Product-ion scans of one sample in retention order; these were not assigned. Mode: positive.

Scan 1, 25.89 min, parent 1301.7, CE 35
578.7 36
579.4 17
580.4 40
581.4 35
582.4 43
583.2 19
743.5 14
881.5 20
882.6 56
883.6 98
884.5 77
885.6 47
886.6 39
887.5 14
1118.8 18
1119.7 65
1120.7 100
1121.7 49
1122.6 36
1123.9 20
1256.7 13
1283.6 15

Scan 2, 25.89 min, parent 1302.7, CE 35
577.4 13
578.4 17
579.7 37
580.4 33
581.5 32
582.2 35
583.4 19
880.9 10
881.6 11
882.6 33
883.5 42
884.7 38
885.7 31
886.6 37
887.7 11
888.8 22
1119.3 21
1120.6 88
1121.6 100
1122.6 76
1123.6 13
1170.1 9

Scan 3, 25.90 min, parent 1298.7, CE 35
441.5 17
574.5 13
579.2 12
580.5 43
581.4 38
741.5 13
877.4 29
878.6 35
879.6 29
880.7 85
881.5 66
882.5 95
883.7 100
884.5 60
885.6 36
989.5 14
1116.7 11
1117.8 32
1118.6 40
1119.7 40
1122.0 25
1134.3 18

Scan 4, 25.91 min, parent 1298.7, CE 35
442.3 16
577.3 28
578.2 33
579.3 30
580.5 18
875.5 14
877.6 19
878.7 42
879.6 77
880.7 100
881.5 71
882.5 69
883.6 77
884.6 28
885.8 18
1028.1 19
1117.5 32
1118.6 53
1121.9 15
1156.3 18
1166.5 21
1205.2 15

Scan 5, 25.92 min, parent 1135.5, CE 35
455.2 28
473.2 100
501.4 42
518.4 16
519.2 70
583.0 20
619.0 26
631.1 23
633.4 21
647.4 18
648.6 14
665.1 60
676.9 19
694.3 19
695.0 23
823.1 16
840.8 42
954.9 19
970.5 14
971.2 18
988.7 30
1115.3 25

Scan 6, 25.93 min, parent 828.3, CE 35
271.2 6
272.2 8
273.2 6
281.2 17
282.2 49
283.2 100
284.2 89
285.2 46
286.1 10
347.9 4
364.0 8
365.1 31
366.2 36
367.2 36
368.2 15
462.2 5
463.2 16
464.2 28
465.2 25
466.2 13

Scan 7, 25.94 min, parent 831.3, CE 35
271.2 9
272.2 10
273.2 8
281.3 8
282.2 43
283.2 85
284.2 100
285.2 61
286.3 17
348.2 4
349.3 8
364.2 5
365.2 22
366.2 49
367.3 54
368.2 19
369.1 4
463.4 13
464.4 27
465.2 30
466.2 22
467.3 8

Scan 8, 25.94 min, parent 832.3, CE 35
271.2 5
272.1 6
273.1 10
282.2 16
283.2 54
284.2 100
285.2 77
286.3 28
349.1 5
365.1 10
366.2 37
367.2 45
368.2 32
369.2 8
463.4 5
464.3 15
465.3 30
466.2 27
467.3 14

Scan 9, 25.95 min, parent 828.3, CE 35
270.1 7
271.2 10
272.2 5
280.0 7
281.2 32
282.2 72
283.2 100
284.2 80
285.2 33
286.2 7
363.1 6
364.1 13
365.2 37
366.1 44
367.2 34
368.2 13
462.3 15
463.2 28
464.2 29
465.3 14
466.2 9
810.4 5

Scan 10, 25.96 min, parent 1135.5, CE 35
393.5 14
437.2 12
455.1 30
473.2 100
484.8 13
501.3 34
518.5 18
519.1 76
583.4 12
619.0 19
631.3 22
647.3 33
648.7 11
665.1 80
676.8 16
694.2 12
695.0 24
840.5 27
841.2 14
856.3 15
988.9 41
1002.5 15

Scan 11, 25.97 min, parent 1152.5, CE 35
446.4 21
457.5 25
464.2 27
518.6 18
545.0 20
711.4 45
727.7 19
867.8 19
871.7 36
889.4 26
943.4 63
986.7 20
989.9 27
1027.2 28
1033.5 29
1118.4 17
1119.3 23
1120.5 29
1126.0 40
1133.0 18
1134.4 100
1135.4 18

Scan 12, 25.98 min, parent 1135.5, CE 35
622.3 35
636.6 19
649.5 18
650.6 25
716.5 99
728.2 19
752.6 40
802.5 39
822.3 51
838.1 74
875.6 41
891.6 36
893.8 56
899.5 42
910.9 58
961.8 35
969.1 36
970.7 29
971.8 44
1085.7 45
1094.6 100
1117.5 21

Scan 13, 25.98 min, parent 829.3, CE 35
271.2 6
272.2 11
273.2 7
281.2 6
282.2 30
283.2 85
284.2 100
285.2 71
286.2 15
349.1 5
364.4 5
365.3 21
366.2 43
367.2 51
368.2 26
369.2 8
463.5 12
464.2 24
465.2 32
466.2 25
467.3 8

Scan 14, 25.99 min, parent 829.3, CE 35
271.1 10
272.3 9
273.2 6
281.3 25
282.1 59
283.2 100
284.2 97
285.2 50
286.3 12
348.2 4
364.2 10
365.2 37
366.2 53
367.2 41
368.2 20
369.2 5
462.2 7
463.2 19
464.2 30
465.3 33
466.2 13
467.3 6

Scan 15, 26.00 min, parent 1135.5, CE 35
455.2 30
472.6 14
473.2 100
501.3 46
519.0 73
616.9 14
630.9 31
633.3 21
645.4 14
647.6 21
649.1 16
665.1 94
677.2 17
693.8 17
694.9 40
822.8 21
840.4 16
841.2 39
988.3 27
989.0 52
1002.6 20
1117.4 16

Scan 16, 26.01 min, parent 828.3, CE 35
271.1 7
272.2 10
273.2 4
281.2 21
282.2 59
283.2 100
284.2 88
285.2 43
286.3 12
364.3 15
365.2 28
366.2 45
367.2 36
368.3 12
462.4 8
463.4 21
464.3 27
465.2 26
466.3 15
467.3 6

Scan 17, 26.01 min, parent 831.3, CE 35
271.2 9
272.3 10
273.3 9
281.4 9
282.2 35
283.1 78
284.2 100
285.2 61
286.3 21
349.2 5
364.1 5
365.2 18
366.2 39
367.2 40
368.2 24
369.2 4
463.2 13
464.3 32
465.2 31
466.2 20
467.4 6

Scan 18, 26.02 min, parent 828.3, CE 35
271.1 12
272.2 8
280.2 10
281.2 38
282.2 94
283.2 100
284.2 82
285.2 44
286.2 7
348.1 6
363.2 8
364.2 21
365.2 37
366.2 44
367.2 33
368.2 19
461.4 6
462.3 14
463.3 30
464.2 35
465.3 17
466.3 8

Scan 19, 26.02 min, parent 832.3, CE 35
271.2 6
272.2 9
273.3 9
282.2 19
283.1 69
284.2 100
285.2 73
286.2 22
365.3 13
366.2 30
367.2 45
368.2 28
369.3 7
464.2 17
465.2 29
466.3 26
467.3 9

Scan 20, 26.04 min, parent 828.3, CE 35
271.2 9
272.2 11
273.3 6
280.3 8
281.2 21
282.2 65
283.1 100
284.2 92
285.2 51
286.2 11
348.2 5
364.2 13
365.2 31
366.2 36
367.1 40
368.2 17
462.2 12
463.3 25
464.2 28
465.3 27
466.2 14

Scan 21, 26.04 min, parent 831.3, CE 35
271.2 7
272.2 9
273.2 8
281.4 11
282.2 33
283.2 76
284.2 100
285.2 61
286.2 16
348.1 5
349.2 5
364.2 6
365.2 15
366.1 46
367.1 46
368.2 21
369.3 6
463.3 13
464.3 26
465.3 29
466.3 25
467.3 6

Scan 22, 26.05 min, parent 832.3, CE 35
271.2 6
272.3 11
273.3 10
282.3 19
283.3 63
284.2 100
285.2 76
286.2 32
347.9 4
349.1 4
365.0 13
366.2 31
367.2 58
368.2 35
369.3 8
463.3 6
464.2 17
465.2 35
466.2 31
467.2 16

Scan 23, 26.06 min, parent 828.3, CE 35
270.3 5
271.3 6
272.2 8
280.0 7
281.1 27
282.1 64
283.2 100
284.2 79
285.3 34
286.2 10
312.2 5
347.1 6
364.2 19
365.2 38
366.1 44
367.1 34
368.2 15
462.2 6
463.1 29
464.2 30
465.2 20
466.3 8

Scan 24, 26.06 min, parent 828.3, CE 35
270.2 5
271.2 7
272.2 5
280.3 13
281.3 49
282.2 100
283.2 93
284.3 64
285.2 24
286.3 8
347.1 6
363.3 8
364.2 31
365.1 41
366.1 39
367.2 23
368.1 5
461.3 12
462.2 21
463.3 32
464.2 30
465.2 15

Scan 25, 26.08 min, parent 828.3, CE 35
270.3 4
271.2 5
272.2 7
281.2 20
282.2 52
283.2 90
284.2 100
285.2 45
286.2 11
347.1 5
348.0 4
364.2 14
365.2 28
366.2 40
367.2 34
368.2 12
462.3 9
463.3 20
464.2 28
465.2 28
466.3 12

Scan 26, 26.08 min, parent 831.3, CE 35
271.2 6
272.2 9
273.2 8
281.2 7
282.2 35
283.2 81
284.2 100
285.2 64
286.3 15
348.1 5
364.1 5
365.2 20
366.3 40
367.2 43
368.2 26
369.2 5
463.3 9
464.2 22
465.2 33
466.2 18
467.3 5
812.4 6

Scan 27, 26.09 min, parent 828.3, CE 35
270.9 10
272.3 8
280.2 9
281.2 31
282.2 63
283.2 100
284.2 72
285.2 31
286.3 6
362.9 6
364.1 17
365.2 32
366.2 37
367.2 25
368.2 7
461.5 7
462.4 13
463.3 22
464.2 32
465.3 12
466.3 8
810.4 5

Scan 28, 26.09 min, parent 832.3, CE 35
272.2 12
273.2 9
282.3 16
283.3 58
284.2 100
285.2 85
286.2 26
348.3 4
349.2 4
365.1 7
366.2 32
367.2 47
368.2 37
369.3 10
464.4 17
465.3 29
466.3 27
467.2 12

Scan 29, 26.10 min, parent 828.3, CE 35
270.3 8
272.2 9
280.3 14
281.2 53
282.2 82
283.2 100
284.2 73
285.3 34
286.4 9
363.2 16
364.3 34
365.2 42
366.2 43
367.2 28
368.1 11
461.2 10
462.3 18
463.4 32
464.3 27
465.3 16
795.2 9
809.5 10

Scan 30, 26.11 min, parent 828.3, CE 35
270.2 5
271.3 7
272.4 6
273.3 6
280.3 7
281.2 25
282.2 66
283.3 100
284.2 96
285.2 49
286.2 11
347.1 6
364.2 16
365.2 33
366.2 50
367.2 36
368.2 21
462.2 9
463.2 26
464.2 31
465.2 29
466.3 15

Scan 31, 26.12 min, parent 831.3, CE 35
271.2 8
272.2 10
273.1 6
281.1 7
282.2 30
283.2 78
284.2 100
285.2 73
286.3 15
348.0 5
364.1 5
365.3 25
366.2 29
367.2 43
368.2 28
369.2 6
463.4 11
464.3 22
465.2 34
466.2 22
467.2 7
812.6 5

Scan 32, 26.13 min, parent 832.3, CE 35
271.2 7
272.2 13
273.2 10
282.2 20
283.2 59
284.2 99
285.2 100
286.3 32
349.3 5
365.4 8
366.3 33
367.2 48
368.2 41
369.2 13
463.2 5
464.2 16
465.3 34
466.2 36
467.3 15
813.5 5

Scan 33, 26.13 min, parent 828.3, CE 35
270.2 7
271.3 9
272.3 8
273.3 6
280.2 11
281.2 29
282.2 73
283.2 100
284.2 72
285.1 37
286.3 11
348.2 7
363.2 6
364.3 18
365.2 35
366.1 37
367.2 34
368.3 13
462.2 12
463.3 21
464.2 28
465.3 25

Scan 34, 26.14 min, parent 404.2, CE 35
264.2 4
282.2 6
361.3 6
370.4 5
371.1 18
388.2 16
389.0 100

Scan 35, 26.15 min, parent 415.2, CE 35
359.9 100
361.0 31
371.2 9
372.2 4
385.1 25
386.2 6
397.2 7
398.2 9
399.1 9

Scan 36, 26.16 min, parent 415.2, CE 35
246.2 7
291.3 17
292.1 15
309.2 13
327.1 8
335.1 8
352.5 16
353.2 16
354.3 8
359.5 30
360.1 94
370.5 31
371.4 52
374.3 8
379.3 9
380.3 18
382.8 8
384.0 20
388.0 14
391.5 8
398.1 100
406.7 17

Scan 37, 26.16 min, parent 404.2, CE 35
282.1 6
361.4 5
370.5 5
371.2 23
388.3 29
389.1 100

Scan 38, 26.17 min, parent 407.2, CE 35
265.1 5
283.1 9
362.3 7
371.4 5
372.0 25
389.4 33
390.1 100

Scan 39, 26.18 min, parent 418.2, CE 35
182.0 10
183.1 4
337.3 17
355.1 31
361.9 9
371.9 5
373.2 12
382.0 4
385.4 33
386.3 100
399.6 10
400.3 28
401.5 6

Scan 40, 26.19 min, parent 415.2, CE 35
342.1 7
360.0 100
361.0 20
385.2 39
386.2 12
398.3 4
399.1 5

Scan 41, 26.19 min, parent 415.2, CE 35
291.4 16
292.3 11
327.1 8
329.1 8
332.2 9
335.2 9
342.1 22
353.1 19
359.3 14
360.1 100
362.2 7
364.1 9
370.1 19
371.2 47
380.3 13
383.3 21
393.6 7
397.4 29
398.3 60
399.2 23
400.1 9
407.6 8

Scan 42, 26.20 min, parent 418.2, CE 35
182.1 6
183.2 5
337.2 6
355.4 13
362.1 8
373.1 5
385.3 26
386.2 100
400.3 14

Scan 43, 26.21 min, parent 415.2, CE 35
244.1 8
255.1 9
290.3 15
291.3 18
292.3 10
307.3 20
318.6 7
326.1 10
341.1 26
351.3 9
358.4 18
359.0 100
369.4 38
370.3 37
379.2 13
382.4 10
383.2 13
390.2 11
396.3 11
397.2 96
398.3 14
406.1 26

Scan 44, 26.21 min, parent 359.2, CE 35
238.2 5
239.1 8
256.1 4
279.2 5
325.2 19
342.6 23
343.3 100
352.1 5

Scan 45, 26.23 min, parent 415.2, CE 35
182.2 4
342.0 11
343.2 4
359.4 17
360.1 100
361.2 22
385.2 47
386.2 10
399.2 4

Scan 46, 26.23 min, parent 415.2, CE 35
141.8 17
177.3 10
188.9 17
191.4 19
213.3 16
221.1 18
248.3 10
254.3 9
256.4 12
291.4 10
293.3 10
309.4 15
311.2 15
322.2 15
369.9 13
371.4 43
375.7 12
384.1 21
387.6 11
398.3 100
399.3 14
400.0 11

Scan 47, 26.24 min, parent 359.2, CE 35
239.1 6
325.0 17
343.1 100

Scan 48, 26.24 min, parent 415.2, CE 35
203.3 12
255.0 12
299.3 13
309.1 20
326.4 18
327.4 15
331.9 12
341.1 69
353.8 30
357.0 11
359.1 89
370.3 33
371.2 27
379.4 14
382.3 22
383.4 30
386.9 10
396.4 15
397.4 100
398.2 30
399.5 11
406.1 32

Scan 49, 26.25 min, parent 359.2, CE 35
206.1 23
227.2 18
232.1 28
235.2 19
236.1 32
238.0 18
242.3 17
246.2 53
264.1 38
274.5 24
276.6 43
289.4 77
299.7 31
315.2 21
316.4 22
318.4 25
320.2 32
324.1 22
329.5 21
330.4 23
342.2 100
345.2 31

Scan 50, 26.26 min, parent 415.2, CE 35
342.0 13
343.0 5
360.0 100
361.0 20
385.2 24
386.2 5

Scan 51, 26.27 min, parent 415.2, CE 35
324.1 12
327.3 6
329.3 5
342.0 47
353.2 17
354.3 7
359.6 45
360.2 100
363.2 4
365.5 6
371.1 44
372.3 6
380.5 4
383.2 5
384.3 8
397.3 10
398.1 34
399.3 10
407.6 6

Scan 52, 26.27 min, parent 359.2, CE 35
239.2 6
325.0 17
343.1 100

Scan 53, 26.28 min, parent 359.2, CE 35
125.0 12
155.0 25
158.9 14
181.0 18
189.4 31
204.2 33
220.1 18
242.2 15
248.3 23
257.2 16
280.3 12
297.0 33
301.4 13
304.6 21
319.4 14
324.2 36
330.3 34
332.0 13
335.3 18
341.7 50
342.5 100
343.3 45

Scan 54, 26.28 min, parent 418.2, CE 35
182.0 5
355.3 11
385.2 16
386.2 100
400.2 9

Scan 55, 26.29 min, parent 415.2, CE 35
342.0 17
359.3 15
360.0 100
361.0 13
385.2 17

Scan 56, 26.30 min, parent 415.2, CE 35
327.3 8
328.2 4
335.3 5
342.1 38
352.5 7
353.3 10
358.8 4
360.0 100
370.5 5
371.3 33
380.0 6
380.8 4
397.3 19
398.3 40
399.3 9

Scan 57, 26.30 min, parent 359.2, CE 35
239.1 6
325.1 15
343.0 100

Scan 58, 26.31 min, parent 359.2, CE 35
238.2 8
297.2 10
306.0 5
324.2 31
341.6 18
342.2 100
345.2 5

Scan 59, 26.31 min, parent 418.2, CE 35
182.1 5
183.3 5
337.3 10
344.2 9
355.2 20
362.1 25
373.3 4
385.1 45
386.3 100
399.3 10
400.2 17

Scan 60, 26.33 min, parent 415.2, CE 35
342.0 13
360.0 100
361.0 13
385.1 7

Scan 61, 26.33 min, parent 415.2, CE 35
326.8 6
342.0 53
352.1 5
353.2 7
360.0 100
370.5 8
371.2 37
384.4 6
397.6 13
398.3 21
407.2 5

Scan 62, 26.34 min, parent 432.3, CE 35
333.2 7
334.2 7
378.3 100
379.4 14
389.3 54
390.3 41
391.3 5
401.3 10
417.1 12

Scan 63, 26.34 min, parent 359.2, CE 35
239.2 6
325.0 18
343.0 100

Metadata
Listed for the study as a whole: Medicago truncatula, blank sample
MS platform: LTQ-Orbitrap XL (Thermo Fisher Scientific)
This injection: cultivar: Jemalong A17; treatment: 13C-labeled; organism: Medicago truncatula; tissue: shoot
Title: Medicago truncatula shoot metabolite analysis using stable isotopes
